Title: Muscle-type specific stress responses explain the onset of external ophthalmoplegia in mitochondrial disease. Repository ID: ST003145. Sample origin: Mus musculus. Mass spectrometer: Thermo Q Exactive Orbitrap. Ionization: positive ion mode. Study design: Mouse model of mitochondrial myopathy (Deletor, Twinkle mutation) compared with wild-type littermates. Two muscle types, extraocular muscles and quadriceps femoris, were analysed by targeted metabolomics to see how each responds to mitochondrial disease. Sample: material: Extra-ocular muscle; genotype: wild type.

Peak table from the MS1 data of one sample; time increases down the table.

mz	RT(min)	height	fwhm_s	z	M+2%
199.073	4.46	9.2e5	10	-	-
138.066	4.46	5.1e5	30	-	-
157.086	4.46	4.8e5	13	-	-
312.362	4.46	4.5e5	26	-	-
398.363	4.46	3.7e5	23	-	-
174.149	4.46	3.7e5	16	-	-
234.133	4.46	2.5e5	21	-	-
172.097	4.46	2.5e5	47	-	-
384.214	4.46	2.0e5	10	-	-
204.123	4.46	1.7e5	42	-	-
70.065	4.46	1.5e5	16	-	-
152.092	4.46	1.5e5	6	-	-
277.176	4.46	1.3e5	16	-	-
174.112	4.48	1.3e6	13	1	-
203.178	4.48	5.9e5	9	-	-
140.082	4.48	5.8e5	12	-	-
203.102	4.48	2.5e5	17	-	-
172.116	4.48	2.3e5	58	-	-
290.160	4.48	2.3e5	12	-	-
421.229	4.48	1.7e5	12	-	-
146.027	4.48	1.4e5	12	-	-
84.081	4.48	1.4e5	12	-	-
221.055	4.48	1.3e5	8	-	-
715.470	4.48	1.2e5	27	-	-
187.108	4.50	3.8e5	15	-	-
275.196	4.50	2.8e5	10	-	-
112.087	4.50	2.2e5	34	-	-
90.091	4.50	1.8e5	41	-	-
262.145	4.50	1.4e5	7	-	-
102.091	4.52	7.4e5	13	-	-
116.071	4.52	7.4e5	27	-	-
72.081	4.52	4.0e5	59	-	-
208.133	4.52	3.2e5	12	-	-
192.069	4.52	2.3e5	14	-	-
168.123	4.52	2.2e5	101	-	-
144.102	4.52	2.0e5	17	-	-
168.102	4.52	1.6e5	33	-	-
203.091	4.52	1.2e5	16	-	-
355.160	4.54	1.8e6	13	1	-
372.186	4.54	1.2e6	12	1	7
377.141	4.54	9.0e5	14	-	-
88.076	4.54	8.3e5	73	-	-
106.086	4.54	8.0e5	12	-	-
212.102	4.54	5.8e5	20	-	-
210.135	4.54	4.6e5	14	-	-
196.118	4.54	3.9e5	13	-	-
458.223	4.54	3.9e5	13	1	-
219.086	4.54	3.4e5	14	-	-
194.117	4.54	3.4e5	54	-	-
280.154	4.54	3.0e5	11	-	-
123.051	4.54	2.4e5	8	-	-
151.061	4.54	1.5e5	15	-	-
151.087	4.54	1.3e5	14	-	-
126.091	4.54	1.2e5	9	-	-
332.331	4.55	2.0e6	30	1	-
337.149	4.55	1.3e6	12	1	-
190.107	4.55	1.2e6	55	-	-
393.115	4.55	6.2e5	12	-	-
200.164	4.55	4.9e5	32	1	-
430.389	4.55	2.7e5	28	-	-
198.185	4.55	2.2e5	45	-	-
121.051	4.55	2.1e5	11	-	-
222.170	4.55	2.1e5	15	-	-
139.018	4.55	2.0e5	26	-	-
274.164	4.55	1.6e5	20	-	-
206.081	4.55	1.6e5	9	-	-
400.218	4.55	1.3e5	12	-	-
134.060	4.57	2.1e6	13	1	-
160.097	4.57	4.8e5	20	-	-
270.315	4.57	4.3e5	28	-	-
170.081	4.57	2.6e5	14	-	-
217.106	4.57	1.9e5	17	-	-
228.196	4.57	1.9e5	70	-	-
179.091	4.57	1.7e5	18	-	-
378.145	4.59	1.4e5	12	-	-
74.060	4.61	6.4e5	32	-	-
117.066	4.61	3.1e5	12	-	-
327.122	4.61	1.9e5	18	-	-
200.128	4.61	1.4e5	35	-	-
212.149	4.61	1.3e5	22	-	-
104.071	4.63	2.8e6	6	1	-
252.109	4.63	2.2e5	14	-	-
111.055	4.63	1.5e5	15	-	-
472.202	4.63	1.2e5	21	-	-
239.139	4.65	1.3e6	57	1	-
162.076	4.65	5.1e5	22	-	-
327.008	4.65	3.2e5	51	-	-
217.118	4.65	2.7e5	18	-	-
145.050	4.65	2.0e5	13	-	-
338.341	4.65	2.0e5	40	-	-
178.107	4.65	1.6e5	14	-	-
477.158	4.65	1.2e5	8	-	-
224.128	4.67	1.4e6	162	-	-
142.086	4.67	5.3e5	18	-	-
372.347	4.67	3.8e5	30	1	-
321.246	4.67	2.2e5	15	-	-
214.155	4.67	2.0e5	13	-	-
274.187	4.67	1.4e5	11	-	-
246.145	4.67	1.3e5	32	-	-
244.154	4.69	6.3e5	18	1	-
